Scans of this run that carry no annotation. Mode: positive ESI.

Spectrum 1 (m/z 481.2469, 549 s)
# m/z,Rel. Int.
123.057,10
141.068,10
144.083,11
152.109,10
168.101,11
181.063,9
204.004,9
236.126,10
273.002,9
275.075,14
285.157,9
291.105,10
292.089,10
292.303,12
326.293,9
404.204,10
425.180,25
481.246,100

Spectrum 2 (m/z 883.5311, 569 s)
# m/z,Rel. Int.
115.980,22
175.150,22
184.071,26
305.981,51
306.975,26
339.111,21
351.762,20
463.380,25
471.235,21
515.447,21
527.300,23
528.307,29
549.483,66
549.720,27
551.500,21
601.481,20
647.478,23
883.532,100

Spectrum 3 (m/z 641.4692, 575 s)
# m/z,Rel. Int.
109.065,6
121.100,6
207.139,8
229.152,7
234.149,47
234.185,6
252.260,7
262.141,28
264.273,8
278.135,9
280.154,100
281.157,28
282.162,6
303.671,6
323.161,7
474.343,6
477.326,13
584.391,6

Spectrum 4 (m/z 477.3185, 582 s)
# m/z,Rel. Int.
107.049,14
125.059,69
153.056,79
155.068,17
162.132,17
171.065,49
180.137,15
190.123,44
208.135,36
254.138,16
305.171,30
365.193,33
366.196,16
395.323,14
417.298,31
418.290,15
419.325,14
477.316,100

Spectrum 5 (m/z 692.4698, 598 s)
# m/z,Rel. Int.
107.050,15
185.073,15
211.060,20
229.095,14
260.159,15
291.223,14
346.196,16
357.347,15
498.348,18
499.350,14
521.333,19
551.503,17
580.344,17
610.464,26
632.450,64
689.515,53
690.528,34
692.469,100

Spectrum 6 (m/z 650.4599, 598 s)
# m/z,Rel. Int.
157.153,17
214.132,19
235.134,76
260.162,22
263.134,30
264.267,54
281.136,38
312.325,24
400.257,18
475.263,38
494.343,21
538.335,36
587.397,23
588.392,29
618.616,18
647.415,100
648.417,52
650.457,50

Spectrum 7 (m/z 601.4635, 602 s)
# m/z,Rel. Int.
115.074,11
138.135,11
145.065,11
154.108,12
165.099,11
195.011,12
207.088,11
248.170,12
264.265,14
276.158,11
282.130,12
322.171,17
392.274,11
421.254,14
434.291,11
473.301,15
599.471,15
601.465,100

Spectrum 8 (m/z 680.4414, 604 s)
# m/z,Rel. Int.
136.047,24
193.085,78
221.082,49
222.082,27
234.914,28
237.074,35
239.091,76
251.095,25
257.103,58
280.095,27
320.141,38
363.331,32
441.275,25
469.313,25
507.293,49
632.410,25
677.417,100
680.442,86

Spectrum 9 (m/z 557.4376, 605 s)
# m/z,Rel. Int.
113.019,8
139.134,6
163.171,8
199.130,7
264.269,10
283.162,7
318.132,6
349.183,6
383.286,7
391.191,7
402.222,6
434.806,7
496.354,7
501.440,6
518.435,6
555.356,9
555.556,9
557.436,100

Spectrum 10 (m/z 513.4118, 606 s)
# m/z,Rel. Int.
102.964,3
117.036,2
121.099,2
174.075,2
194.196,2
255.154,2
256.263,2
257.269,2
278.306,2
283.261,3
324.277,2
373.126,2
392.364,2
401.230,4
457.383,2
494.445,2
511.405,2
513.411,100

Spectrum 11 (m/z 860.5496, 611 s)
# m/z,Rel. Int.
87.045,12
136.101,12
235.899,12
284.006,17
289.192,14
305.981,18
342.168,12
415.175,20
447.376,14
471.249,15
577.513,13
662.588,12
808.639,12
824.590,12
856.576,21
857.471,12
858.533,15
860.547,100

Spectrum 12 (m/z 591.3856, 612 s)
# m/z,Rel. Int.
195.065,17
211.062,34
213.075,57
214.081,15
295.134,13
310.311,15
327.336,18
335.221,15
418.246,11
419.240,20
421.258,11
479.256,33
480.268,19
481.273,25
531.367,24
533.433,13
552.356,11
591.386,100

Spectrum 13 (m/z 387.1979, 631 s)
# m/z,Rel. Int.
95.084,58
119.083,52
131.084,49
132.082,53
133.100,44
159.113,59
178.031,45
224.985,41
226.072,60
260.164,55
283.144,50
288.303,48
341.192,88
342.190,56
344.773,44
349.313,59
385.252,67
387.201,100

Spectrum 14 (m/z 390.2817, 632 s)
# m/z,Rel. Int.
118.070,8
133.045,8
134.097,14
149.030,8
152.013,8
165.025,15
178.030,19
178.087,7
184.111,9
194.063,9
207.122,10
340.131,8
363.373,7
387.187,8
388.238,12
388.346,8
388.436,9
390.281,100

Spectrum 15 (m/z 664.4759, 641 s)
# m/z,Rel. Int.
87.047,13
145.125,16
252.262,20
260.170,14
264.269,41
278.137,33
334.198,16
392.281,14
492.341,15
508.361,14
551.371,16
552.305,16
552.352,32
607.399,18
630.608,14
661.464,15
662.494,24
664.478,100

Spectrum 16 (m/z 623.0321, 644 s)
# m/z,Rel. Int.
264.267,17
289.947,14
311.305,12
333.947,16
351.960,17
353.954,23
373.958,21
393.972,17
413.977,18
415.971,18
455.989,14
456.985,13
475.996,30
477.984,54
540.004,100
558.018,46
620.360,15
623.031,91

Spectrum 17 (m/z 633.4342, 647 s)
# m/z,Rel. Int.
139.085,9
183.099,10
209.170,9
239.064,9
241.070,10
252.268,20
264.268,100
265.273,15
282.281,17
297.134,11
335.258,10
458.379,10
521.307,24
522.319,16
573.433,11
630.567,10
631.402,12
633.431,71

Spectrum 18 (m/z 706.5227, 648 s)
# m/z,Rel. Int.
114.061,11
166.099,11
183.958,11
184.074,100
185.075,16
186.078,14
282.340,11
288.127,13
325.155,12
326.159,15
418.258,14
482.268,18
483.299,13
594.406,29
595.398,20
641.513,32
703.509,19
706.528,80

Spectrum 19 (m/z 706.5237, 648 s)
# m/z,Rel. Int.
183.061,14
184.075,100
200.133,16
260.130,17
306.136,25
352.142,16
370.147,31
438.285,16
440.290,22
465.265,22
550.397,16
594.396,79
596.390,25
605.569,14
641.500,31
646.365,17
703.520,18
706.523,69

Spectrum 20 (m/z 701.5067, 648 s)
# m/z,Rel. Int.
117.092,11
157.126,7
178.061,6
184.073,100
185.073,6
205.096,6
319.264,6
354.324,5
423.257,5
545.411,7
556.382,6
560.488,6
563.494,6
589.375,7
590.374,7
645.362,6
699.683,6
701.505,40

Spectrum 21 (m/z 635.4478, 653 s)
# m/z,Rel. Int.
87.045,8
252.269,27
264.267,100
265.270,17
268.269,10
278.286,9
282.280,31
283.282,13
393.361,10
411.214,9
521.308,11
523.322,22
600.604,9
632.538,9
632.619,9
633.432,32
633.597,13
635.448,93

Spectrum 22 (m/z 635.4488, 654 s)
# m/z,Rel. Int.
99.132,13
199.088,13
203.124,15
249.170,14
252.264,20
264.269,100
264.320,14
265.273,26
268.297,18
282.276,42
354.351,18
517.418,13
521.307,15
523.320,26
599.459,16
601.470,14
633.431,68
635.449,93

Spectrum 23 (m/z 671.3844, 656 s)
# m/z,Rel. Int.
87.044,31
120.079,13
133.087,16
139.052,14
157.142,13
207.098,17
252.268,20
261.169,16
265.164,17
299.061,14
311.283,17
318.298,13
355.074,15
556.617,15
609.548,14
615.496,14
669.617,14
671.383,100

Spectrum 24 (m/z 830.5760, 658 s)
# m/z,Rel. Int.
87.044,37
117.089,11
159.136,14
165.119,12
175.132,13
332.153,11
334.161,20
336.165,14
427.163,11
446.300,11
537.439,14
618.467,11
649.426,11
745.650,13
771.551,13
824.606,14
828.552,38
830.575,100

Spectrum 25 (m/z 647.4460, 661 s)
# m/z,Rel. Int.
193.045,23
211.058,18
227.114,16
240.135,16
264.266,53
282.283,15
286.143,39
287.143,15
304.155,20
360.220,15
378.227,21
463.306,17
490.354,14
535.328,17
538.276,15
588.536,16
645.473,22
647.448,100

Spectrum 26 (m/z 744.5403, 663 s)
# m/z,Rel. Int.
87.051,15
178.119,16
184.067,24
189.080,16
245.073,19
248.182,17
252.094,16
255.157,14
525.296,16
578.523,16
603.533,23
604.522,15
605.549,16
615.391,16
615.470,19
741.589,18
742.515,19
744.541,100

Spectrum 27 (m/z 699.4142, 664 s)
# m/z,Rel. Int.
99.086,11
111.119,9
121.105,13
181.090,12
184.072,42
211.216,10
243.122,9
247.153,11
264.271,18
273.032,12
289.841,9
298.277,10
387.238,9
389.322,9
411.653,11
518.489,11
659.485,10
699.412,100

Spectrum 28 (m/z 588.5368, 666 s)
# m/z,Rel. Int.
157.101,19
161.058,22
169.897,17
173.015,17
179.086,17
242.850,19
249.176,22
288.270,23
348.241,20
371.229,19
401.879,17
452.385,20
490.969,19
546.849,19
558.039,18
574.533,20
585.508,18
588.538,100

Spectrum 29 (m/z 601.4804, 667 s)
# m/z,Rel. Int.
98.958,11
121.105,8
134.077,8
154.924,9
177.115,7
184.887,9
233.181,10
236.239,8
319.223,43
320.224,11
321.237,20
322.251,10
323.254,33
375.258,8
543.864,7
560.987,8
562.409,7
601.479,100

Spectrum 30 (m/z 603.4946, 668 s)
# m/z,Rel. Int.
123.119,13
137.016,9
163.092,9
177.126,9
186.129,8
213.104,9
246.145,8
276.231,11
319.224,36
320.229,11
321.238,38
323.260,16
325.360,11
447.292,9
507.159,8
600.602,10
601.480,44
603.494,100

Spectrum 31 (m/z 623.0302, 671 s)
# m/z,Rel. Int.
168.004,16
264.266,26
265.274,28
329.953,15
343.218,18
351.017,15
353.958,15
393.965,30
413.977,18
455.990,17
477.993,53
540.003,78
541.014,18
558.011,25
619.353,17
620.185,15
620.370,18
623.031,100

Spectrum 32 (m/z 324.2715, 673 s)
# m/z,Rel. Int.
86.019,8
99.014,25
100.023,9
112.020,23
114.019,15
126.037,6
131.083,6
154.074,6
172.046,8
176.106,8
182.101,6
208.882,7
210.887,6
224.151,8
284.301,9
317.377,5
322.247,7
324.271,100

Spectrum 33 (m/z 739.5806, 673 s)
# m/z,Rel. Int.
184.080,34
207.062,15
234.144,16
280.151,34
288.158,15
290.144,18
308.148,100
309.149,30
419.232,20
438.285,18
496.835,17
572.379,17
601.550,16
615.492,27
632.416,15
682.503,18
736.463,17
736.511,24

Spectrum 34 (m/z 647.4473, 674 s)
# m/z,Rel. Int.
123.084,11
181.074,11
211.061,39
212.061,10
213.077,44
252.266,16
262.251,16
264.267,14
363.177,25
424.252,11
474.302,16
475.300,17
535.316,12
537.347,12
587.428,28
588.430,17
591.352,15
647.447,100

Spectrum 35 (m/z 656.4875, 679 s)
# m/z,Rel. Int.
112.110,27
162.124,27
180.077,31
225.072,37
240.098,31
260.241,30
264.124,74
281.122,26
282.143,27
352.255,24
370.241,24
416.248,35
432.259,30
544.357,28
545.365,39
546.377,67
629.212,25
656.484,100

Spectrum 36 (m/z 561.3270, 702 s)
# m/z,Rel. Int.
87.042,12
183.059,13
194.127,12
220.958,14
257.185,15
264.262,12
282.280,20
310.307,12
329.233,11
371.344,12
451.232,14
493.218,14
515.320,12
516.302,25
516.352,14
559.383,73
559.513,23
561.325,100

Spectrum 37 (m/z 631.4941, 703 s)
# m/z,Rel. Int.
132.034,19
319.220,18
418.255,27
418.299,17
430.325,16
447.188,17
474.313,99
475.319,31
476.322,36
530.376,100
531.379,40
581.684,17
585.528,18
586.354,17
586.439,78
587.442,51
588.452,22
629.431,18

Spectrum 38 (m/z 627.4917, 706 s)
# m/z,Rel. Int.
157.121,15
187.126,14
207.099,17
226.954,14
255.160,14
298.731,15
327.228,56
345.235,100
346.240,37
363.255,14
466.530,14
474.311,60
487.393,14
530.375,68
530.470,16
586.440,19
624.116,14
627.492,75

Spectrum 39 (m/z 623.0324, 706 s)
# m/z,Rel. Int.
86.098,20
115.080,18
185.942,19
310.975,16
327.226,21
393.965,27
413.984,23
415.972,23
455.985,33
475.991,25
477.988,62
495.989,16
540.005,100
558.018,19
620.365,34
620.463,16
621.361,18
623.027,93

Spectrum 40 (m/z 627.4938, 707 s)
# m/z,Rel. Int.
157.104,11
175.134,12
200.122,14
223.061,12
269.173,11
293.205,11
319.225,15
327.225,23
331.208,12
345.238,100
346.241,25
474.311,25
510.212,12
513.257,11
523.021,11
530.364,17
624.031,15
627.493,56

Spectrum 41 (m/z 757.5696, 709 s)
# m/z,Rel. Int.
87.047,6
123.122,6
184.073,60
185.080,10
215.143,5
223.058,6
239.239,5
268.001,5
274.187,5
286.238,6
484.476,5
489.371,6
503.094,5
545.377,5
574.479,6
645.451,6
697.475,5
757.569,100

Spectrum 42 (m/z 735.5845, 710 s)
# m/z,Rel. Int.
87.047,10
184.072,100
244.252,9
265.125,9
279.133,18
363.258,9
391.258,43
392.261,14
409.276,16
454.298,9
479.096,10
479.340,9
494.375,9
520.945,10
521.391,21
563.509,9
689.437,10
735.582,28

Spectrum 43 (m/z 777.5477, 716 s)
# m/z,Rel. Int.
89.062,11
175.131,11
184.081,12
193.079,10
221.080,12
267.082,24
267.106,11
285.096,23
286.095,10
309.194,13
372.275,11
374.161,10
391.259,11
572.158,15
663.409,14
666.421,12
775.535,48
777.544,100

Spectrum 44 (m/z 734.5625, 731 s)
# m/z,Rel. Int.
145.921,15
164.007,12
177.081,11
184.073,100
185.073,13
189.165,11
207.139,14
226.946,12
242.283,11
302.225,16
321.160,11
480.197,14
558.513,14
591.529,11
597.471,12
622.791,11
637.512,15
665.496,11

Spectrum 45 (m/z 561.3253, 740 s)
# m/z,Rel. Int.
95.085,10
110.063,10
135.117,10
192.066,11
192.767,12
211.115,10
262.252,10
282.278,11
327.342,9
344.980,11
499.395,9
515.312,19
516.321,9
558.288,11
558.530,11
559.383,59
559.514,28
561.330,100

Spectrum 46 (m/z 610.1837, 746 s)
# m/z,Rel. Int.
147.071,16
149.045,21
221.083,18
239.096,61
264.266,18
266.998,15
268.999,15
281.051,31
285.011,20
299.066,16
326.970,16
344.971,16
355.068,100
356.071,35
357.063,22
373.077,14
415.043,14
418.997,21

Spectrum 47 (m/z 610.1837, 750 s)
# m/z,Rel. Int.
149.044,23
167.056,17
221.084,24
239.095,29
267.000,11
267.997,12
281.052,20
282.054,14
285.009,40
299.063,35
344.971,11
355.070,100
356.070,40
357.070,17
373.085,13
415.035,17
418.994,14
419.995,14

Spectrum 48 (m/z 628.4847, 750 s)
# m/z,Rel. Int.
103.123,9
216.919,6
241.220,6
250.291,7
298.219,6
314.209,7
339.292,7
353.222,6
480.333,10
560.500,100
561.114,7
561.503,44
562.500,16
585.540,7
593.494,7
625.389,6
625.911,9
626.311,7

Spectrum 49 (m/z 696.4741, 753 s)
# m/z,Rel. Int.
131.029,10
162.134,10
254.117,8
309.127,8
311.308,8
395.358,8
406.326,11
460.291,9
543.831,9
560.499,100
561.504,30
562.500,10
563.531,9
599.498,8
629.526,8
693.173,9
693.442,9
694.487,9

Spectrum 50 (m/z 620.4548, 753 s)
# m/z,Rel. Int.
227.125,14
272.224,11
332.960,13
354.931,12
393.982,13
411.980,12
413.978,14
415.966,17
475.997,22
477.988,15
493.080,12
540.010,31
558.011,17
560.500,100
561.504,49
573.351,17
602.047,12
618.595,19

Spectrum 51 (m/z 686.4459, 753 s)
# m/z,Rel. Int.
133.084,16
239.058,11
241.068,8
295.120,8
297.125,8
430.093,13
435.071,8
496.055,8
560.496,100
561.502,24
561.629,9
562.499,8
578.413,7
627.597,8
629.770,12
664.579,8
667.652,7
684.546,7

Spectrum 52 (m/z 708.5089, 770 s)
# m/z,Rel. Int.
303.221,7
440.204,10
495.263,62
495.332,13
496.268,16
497.264,8
550.881,8
551.326,100
552.330,21
553.334,9
607.392,99
607.474,8
608.393,44
608.492,10
609.400,13
663.451,71
664.452,36
665.462,14

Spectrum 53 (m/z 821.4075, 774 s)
# m/z,Rel. Int.
87.048,12
113.061,13
156.135,14
158.096,12
158.132,11
158.155,13
158.193,12
159.191,11
162.076,18
559.344,16
683.410,13
684.232,12
685.433,100
685.516,16
686.445,23
686.553,15
703.464,11
773.546,12

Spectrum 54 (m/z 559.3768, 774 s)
# m/z,Rel. Int.
133.086,11
183.088,13
200.066,11
285.246,11
295.192,11
343.165,12
353.229,8
399.233,8
415.226,10
457.166,15
457.285,11
469.372,9
513.364,9
515.315,23
541.548,9
556.574,12
557.578,8
559.383,100

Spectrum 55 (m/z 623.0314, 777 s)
# m/z,Rel. Int.
190.115,22
264.260,24
282.280,20
307.951,21
351.960,26
353.964,19
393.964,33
395.976,20
416.045,25
423.703,22
446.271,21
457.979,20
475.986,48
540.002,100
558.015,22
604.616,20
620.376,21
623.037,56

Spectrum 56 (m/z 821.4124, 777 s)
# m/z,Rel. Int.
68.983,15
146.980,14
157.094,13
157.124,19
158.120,14
159.093,16
163.097,16
337.307,13
537.407,13
591.491,14
608.410,13
619.512,13
663.484,14
676.114,15
680.276,13
685.438,100
686.437,69
756.547,15

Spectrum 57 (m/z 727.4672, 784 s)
# m/z,Rel. Int.
685.436,100
686.439,46
687.442,11

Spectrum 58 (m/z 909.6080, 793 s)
# m/z,Rel. Int.
86.100,4
98.886,5
124.087,48
144.066,4
189.113,6
206.140,7
226.955,8
242.288,8
242.958,4
246.243,5
247.167,100
248.168,13
286.988,5
288.000,4
312.263,4
431.079,4
576.499,4
907.459,4

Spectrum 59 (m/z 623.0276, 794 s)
# m/z,Rel. Int.
109.102,14
125.075,15
178.122,15
245.933,21
264.270,15
289.951,13
331.960,26
355.025,14
373.976,17
393.967,22
413.974,15
455.988,18
477.995,17
479.009,13
540.008,69
541.013,14
558.020,14
623.034,100

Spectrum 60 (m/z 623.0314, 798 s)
# m/z,Rel. Int.
245.961,11
274.926,11
309.959,11
331.956,21
351.966,11
394.016,16
413.974,20
416.956,12
455.987,26
457.982,16
475.992,23
477.988,34
478.055,16
496.001,11
540.009,100
541.004,13
558.017,27
623.031,83

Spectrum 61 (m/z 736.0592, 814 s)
# m/z,Rel. Int.
47.934,7
112.030,6
115.039,7
115.057,6
184.079,5
397.036,6
429.520,6
548.928,6
549.292,5
577.844,7
581.472,5
583.261,6
591.538,5
623.039,5
644.010,100
645.014,15
646.015,13
684.923,7

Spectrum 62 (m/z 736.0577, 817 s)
# m/z,Rel. Int.
106.036,10
115.038,17
131.001,11
177.001,11
184.093,10
214.933,11
296.170,11
370.857,11
425.279,11
493.288,10
505.329,10
512.846,10
521.912,11
573.675,12
574.099,11
598.740,11
644.014,100
645.012,12

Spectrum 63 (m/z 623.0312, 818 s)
# m/z,Rel. Int.
289.939,6
309.952,7
351.957,11
373.966,9
393.969,19
413.978,13
415.972,12
455.988,17
475.991,17
477.987,33
494.003,6
540.006,97
540.095,7
541.013,17
558.018,30
559.017,11
602.014,9
623.030,100

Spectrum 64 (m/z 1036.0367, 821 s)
# m/z,Rel. Int.
115.035,25
270.029,17
339.197,15
413.270,12
414.267,11
526.468,11
526.531,13
562.443,13
623.039,21
709.980,13
745.678,23
796.206,15
870.712,15
910.114,16
943.998,100
944.991,38
945.137,11
945.980,14

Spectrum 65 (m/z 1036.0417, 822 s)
# m/z,Rel. Int.
115.037,22
232.077,10
267.142,12
469.218,13
598.171,12
622.018,15
777.189,16
810.166,14
818.619,9
844.095,12
852.606,14
862.292,10
884.598,10
938.639,10
943.987,100
944.137,11
944.995,28
1000.020,10

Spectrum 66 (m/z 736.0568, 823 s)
# m/z,Rel. Int.
115.037,9
130.999,9
193.999,11
359.910,10
379.102,9
405.934,8
490.960,9
493.319,8
502.937,10
551.255,13
554.775,8
565.076,10
587.793,10
622.014,10
644.015,100
645.004,12
646.027,14
657.741,9

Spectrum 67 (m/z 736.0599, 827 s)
# m/z,Rel. Int.
115.039,39
116.042,20
131.003,11
172.109,10
256.172,10
308.876,12
325.926,9
462.367,11
478.865,10
490.854,9
569.726,10
609.327,9
615.742,10
622.027,12
644.004,100
645.015,11
646.018,13
647.256,11

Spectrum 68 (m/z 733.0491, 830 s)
# m/z,Rel. Int.
115.034,6
259.030,7
377.019,6
379.877,5
388.883,6
397.027,5
460.172,6
513.757,6
532.813,5
552.899,9
610.260,5
612.250,7
622.058,5
644.010,100
645.011,16
656.854,8
685.033,5
706.525,7

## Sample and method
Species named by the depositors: Homo sapiens
Mass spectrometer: maXis
Preparation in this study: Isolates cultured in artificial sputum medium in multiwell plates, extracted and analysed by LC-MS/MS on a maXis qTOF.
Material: culture
Medium: artificial sputum medium
Dataset: CF Strains ASM Media
